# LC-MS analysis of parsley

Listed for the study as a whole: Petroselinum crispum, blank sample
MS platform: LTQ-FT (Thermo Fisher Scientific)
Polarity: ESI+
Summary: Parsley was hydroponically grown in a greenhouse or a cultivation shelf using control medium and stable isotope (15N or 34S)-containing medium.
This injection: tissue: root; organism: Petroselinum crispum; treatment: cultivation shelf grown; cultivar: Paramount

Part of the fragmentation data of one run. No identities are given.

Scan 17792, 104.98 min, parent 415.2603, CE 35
209.136 26
255.105 46
261.114 30
267.193 15
270.282 23
271.216 23
327.239 49
341.162 20
357.350 19
365.297 18
368.851 14
383.131 29
396.288 47
397.300 100

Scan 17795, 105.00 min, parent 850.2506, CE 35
519.479 18
579.511 16
595.550 35
657.558 39
677.716 27
711.401 18
731.730 19
761.692 22
763.449 16
791.710 90
793.883 51
795.753 28
805.848 28
833.812 100

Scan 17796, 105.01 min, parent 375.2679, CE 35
158.978 26
171.137 36
185.145 34
187.125 30
195.156 41
213.125 100
235.047 29
291.220 74
295.187 23
305.263 26
319.218 37
333.378 25
347.323 33
357.374 88

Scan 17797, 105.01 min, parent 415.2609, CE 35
209.070 60
255.203 60
261.046 22
270.329 39
271.230 26
283.032 46
327.129 70
341.217 36
355.196 29
365.214 26
369.362 24
383.194 38
396.415 43
397.362 100

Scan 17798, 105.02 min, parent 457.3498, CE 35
252.972 36
269.224 36
309.158 31
325.303 45
327.294 28
369.315 46
383.307 32
397.380 47
399.375 25
411.415 28
425.249 31
438.671 55
439.378 100
440.398 32

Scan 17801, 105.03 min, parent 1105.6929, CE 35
584.854 100

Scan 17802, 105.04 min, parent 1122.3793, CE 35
564.931 62
579.748 40
755.066 15
990.188 41
1009.330 18
1011.384 100
1102.030 50
1104.697 30

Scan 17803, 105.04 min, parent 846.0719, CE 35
355.994 40
467.244 86
468.118 23
515.979 100
567.057 41
596.451 31
697.214 53
727.875 22
736.692 40
774.990 26
800.783 30
802.742 68
820.116 40
828.635 31

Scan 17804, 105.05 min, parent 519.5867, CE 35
220.903 16
281.100 100
298.866 11
323.238 16
401.244 12
477.871 19
483.513 9
489.116 11
491.269 8
501.496 31
502.941 89
505.554 13
510.365 12
511.248 10

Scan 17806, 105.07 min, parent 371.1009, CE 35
355.107 100

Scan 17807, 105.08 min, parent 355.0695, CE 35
267.102 100
284.964 16
295.200 6
313.211 80
314.271 19
331.080 47
332.117 11
339.226 3

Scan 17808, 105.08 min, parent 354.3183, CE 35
267.106 30
284.996 6
295.271 7
313.218 100
331.141 62
339.199 2

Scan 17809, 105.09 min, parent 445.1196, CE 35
182.107 2
341.081 16
358.678 2
399.109 6
427.318 2
429.075 100

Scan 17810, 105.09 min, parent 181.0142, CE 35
140.027 100
153.062 2
163.164 3
166.089 5

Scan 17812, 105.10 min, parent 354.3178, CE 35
267.031 22
284.971 5
295.224 8
313.188 100
331.010 59

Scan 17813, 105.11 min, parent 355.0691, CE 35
267.014 100
285.010 18
295.158 7
296.233 2
313.244 95
314.292 23
331.050 57
332.082 12
339.152 4

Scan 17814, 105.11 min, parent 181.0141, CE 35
139.976 100
153.021 5
154.126 3
157.943 2
163.128 5
166.036 6
181.018 3

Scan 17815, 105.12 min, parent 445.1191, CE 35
182.220 6
341.050 16
399.124 4
403.015 4
403.845 8
421.203 3
423.921 3
426.371 2
427.198 6
429.043 100
432.976 2
436.060 3

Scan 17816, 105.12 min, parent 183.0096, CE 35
117.076 10
138.950 8
140.879 7
141.860 100
154.111 4
155.077 20
157.012 3
159.823 5
161.053 7
164.942 16
166.084 5
167.016 9
168.057 35
180.111 23

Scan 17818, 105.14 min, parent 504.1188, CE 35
237.077 8
238.062 27
265.115 14
266.075 46
395.237 50
396.181 10
411.244 9
459.373 7
460.248 15
462.914 19
476.344 9
485.585 30
486.246 100
487.219 25

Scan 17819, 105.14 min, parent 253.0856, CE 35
144.981 7
151.007 33
197.098 11
208.940 7
209.968 7
211.949 100
213.025 15
223.958 6
225.097 54
226.079 8
229.937 11
235.040 15
236.036 10
237.903 14

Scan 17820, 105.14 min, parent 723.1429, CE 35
593.309 37
632.992 34
658.985 23
676.796 24
681.133 40
681.779 100
685.684 34
694.736 47
699.594 30
702.652 83
705.196 90
707.009 26
708.012 32
713.860 41

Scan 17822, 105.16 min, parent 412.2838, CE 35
173.903 8
337.292 66
366.221 28
367.199 8
368.176 18
369.151 7
370.916 11
371.928 7
384.143 7
388.831 5
394.212 100
395.201 51
396.193 8
397.113 6

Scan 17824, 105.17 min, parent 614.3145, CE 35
523.822 12
541.390 12
567.902 10
569.761 10
570.705 10
572.681 100
573.680 49
590.419 22
591.225 12
592.977 21
595.707 40
596.865 13
598.946 14
605.489 21

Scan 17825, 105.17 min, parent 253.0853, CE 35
128.993 5
150.973 35
197.082 10
210.139 9
211.807 100
212.977 14
222.987 5
223.954 11
225.119 36
226.067 6
229.833 16
234.959 26
236.155 5
238.236 11

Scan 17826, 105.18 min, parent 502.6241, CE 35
458.038 24
459.119 15
460.903 59
461.760 100
474.243 14
475.131 20
481.655 24
482.307 15
484.470 64
485.410 28
486.258 35
487.180 78
488.169 17
490.951 18

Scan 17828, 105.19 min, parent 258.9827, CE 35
173.912 4
212.985 3
214.979 4
217.907 100
231.022 5
235.879 10
237.934 3
241.050 9
249.812 4

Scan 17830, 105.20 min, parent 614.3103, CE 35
551.499 17
567.898 13
570.410 21
571.876 15
572.711 100
573.753 56
590.381 26
591.315 16
593.447 32
595.638 79
596.594 29
598.877 21
602.848 19
604.900 42

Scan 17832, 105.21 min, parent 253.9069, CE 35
151.051 11
197.062 5
209.067 2
210.169 2
212.845 100
214.935 7
223.767 29
225.110 8
226.112 8
230.813 22
235.210 2
235.916 9
238.115 3
239.130 3

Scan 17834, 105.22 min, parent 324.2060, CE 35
212.147 3
268.187 100
282.926 19
300.885 4
305.853 9
306.867 7

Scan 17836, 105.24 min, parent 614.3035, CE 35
523.675 39
568.349 43
572.690 100
573.684 42
583.674 22
584.464 30
590.642 52
593.132 41
594.069 30
595.561 81
596.704 89
598.726 22
603.407 26
605.162 51

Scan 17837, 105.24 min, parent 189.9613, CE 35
148.923 4
171.904 100

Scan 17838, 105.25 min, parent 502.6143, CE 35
422.953 11
430.323 10
441.873 11
459.379 12
460.671 55
461.722 80
475.780 26
479.723 24
481.808 49
484.445 91
485.410 12
487.116 100
488.389 17
493.435 36

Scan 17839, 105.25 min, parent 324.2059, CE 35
212.105 4
268.193 100
282.931 18
300.773 4
305.859 9
306.867 10
315.065 3

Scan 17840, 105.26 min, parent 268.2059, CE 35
168.176 3
182.102 15
183.028 4
184.069 4
196.096 9
197.184 7
212.064 100
225.032 3
227.038 7
240.196 3
249.875 40
250.867 5
252.083 12
253.118 6

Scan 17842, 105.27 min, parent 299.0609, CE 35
253.300 5
254.272 6
255.146 4
257.918 43
258.857 4
267.100 8
267.996 5
270.881 6
271.805 5
278.091 8
280.883 100
281.957 15
283.007 11
284.036 5

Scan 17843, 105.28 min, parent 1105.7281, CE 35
744.452 36
945.352 63
1016.553 62
1031.364 45
1043.688 36
1062.210 62
1073.417 31
1090.632 100

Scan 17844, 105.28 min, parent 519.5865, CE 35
445.734 4
465.422 3
476.793 3
477.758 12
478.851 10
483.270 5
488.771 4
496.156 6
498.722 3
501.395 100
503.718 8
504.480 5
505.405 4
511.026 3

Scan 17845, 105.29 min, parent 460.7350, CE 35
193.054 100
206.998 74
208.960 25
225.048 14
416.928 27
418.925 32
419.870 60
431.031 15
432.147 19
442.124 28
442.875 78
448.867 19
451.296 22
453.877 18

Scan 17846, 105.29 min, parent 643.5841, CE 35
573.307 24
597.931 29
599.909 29
600.782 17
602.168 34
602.866 22
614.001 20
616.803 30
622.678 30
623.343 40
624.475 47
625.161 47
625.812 100
627.547 25

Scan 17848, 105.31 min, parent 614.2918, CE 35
523.756 40
541.031 25
541.784 29
568.956 20
569.938 28
571.949 30
572.742 36
582.145 20
590.187 21
593.413 44
595.785 100
596.756 57
598.761 47
604.748 80

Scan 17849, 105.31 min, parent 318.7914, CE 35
209.178 3
263.231 3
274.793 100
277.027 11
277.910 10
287.909 3
288.820 3
290.753 45
295.828 4
298.014 4
300.266 4
300.942 39
309.143 3
310.080 10

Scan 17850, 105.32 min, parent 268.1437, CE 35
182.090 10
183.020 5
184.220 4
196.049 8
197.198 6
210.078 4
211.122 3
212.138 100
226.957 3
239.919 3
249.818 56
250.952 3
252.121 16
253.247 3

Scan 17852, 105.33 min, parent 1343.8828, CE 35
1092.312 38
1224.024 22
1311.886 100

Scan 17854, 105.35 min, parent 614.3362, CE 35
482.249 12
571.811 14
572.839 17
573.652 36
577.343 14
584.825 14
590.783 49
593.824 21
595.811 100
596.795 58
599.153 17
599.974 22
601.989 24
605.045 23

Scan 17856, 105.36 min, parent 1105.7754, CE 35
976.009 17
1015.305 25
1031.843 37
1040.280 100
1060.995 32
1063.920 79
1078.572 26
1087.191 20
1090.482 67

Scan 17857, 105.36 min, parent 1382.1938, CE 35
1109.500 100
1354.087 43
1363.287 76

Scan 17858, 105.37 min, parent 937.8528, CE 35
448.968 48
553.007 31
685.659 24
704.758 67
803.672 35
857.465 56
869.409 41
894.520 25
904.204 38
914.482 33
920.247 100
922.602 54
924.635 48
926.154 48

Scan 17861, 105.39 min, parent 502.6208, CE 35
458.761 12
460.952 13
461.829 23
471.217 24
475.490 13
479.020 24
479.827 26
484.048 70
485.020 85
486.102 25
487.230 100
488.191 23
493.652 16
494.368 17

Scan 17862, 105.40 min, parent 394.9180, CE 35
336.927 12
348.964 11
351.105 12
351.809 15
352.937 10
353.951 8
363.285 8
366.321 15
367.223 14
371.818 6
376.766 100
377.783 15
380.033 20
380.955 7

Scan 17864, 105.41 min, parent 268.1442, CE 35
182.043 10
183.159 4
184.078 3
196.065 5
197.163 2
209.990 2
212.002 100
226.999 2
235.896 3
240.183 3
249.886 50
250.805 4
252.111 17
253.115 5

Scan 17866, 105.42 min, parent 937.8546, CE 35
834.989 22
844.588 21
845.474 25
847.429 27
848.454 34
857.741 35
877.600 39
891.629 59
895.448 100
901.143 39
916.529 53
922.408 25
924.034 83
927.463 28

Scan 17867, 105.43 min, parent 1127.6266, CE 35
784.138 84
870.439 100
929.476 48
995.873 91
1111.268 94

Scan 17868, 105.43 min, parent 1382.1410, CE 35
1307.961 100

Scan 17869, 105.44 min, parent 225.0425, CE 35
183.118 4
196.237 3
197.086 6
206.958 84
209.033 100
210.156 2
211.046 7

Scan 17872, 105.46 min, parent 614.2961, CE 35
461.997 13
567.750 18
568.773 16
569.962 13
583.566 17
585.563 22
590.550 15
595.668 70
596.834 100
598.680 34
599.417 25
600.548 23
604.786 32
606.285 16

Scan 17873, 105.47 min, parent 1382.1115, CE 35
1085.666 100

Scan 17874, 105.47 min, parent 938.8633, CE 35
417.381 21
449.808 29
810.376 20
848.717 67
850.839 27
858.678 54
865.462 27
894.541 23
902.831 25
915.428 100
916.824 32
920.600 31
923.508 86
931.210 24

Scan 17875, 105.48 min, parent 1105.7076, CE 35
1016.510 46
1039.015 18
1043.543 21
1090.783 45
1093.318 100

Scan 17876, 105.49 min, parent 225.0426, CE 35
169.141 2
181.088 2
183.234 3
184.057 2
192.989 4
195.029 4
197.085 5
206.944 87
209.050 100
209.955 2
210.968 7
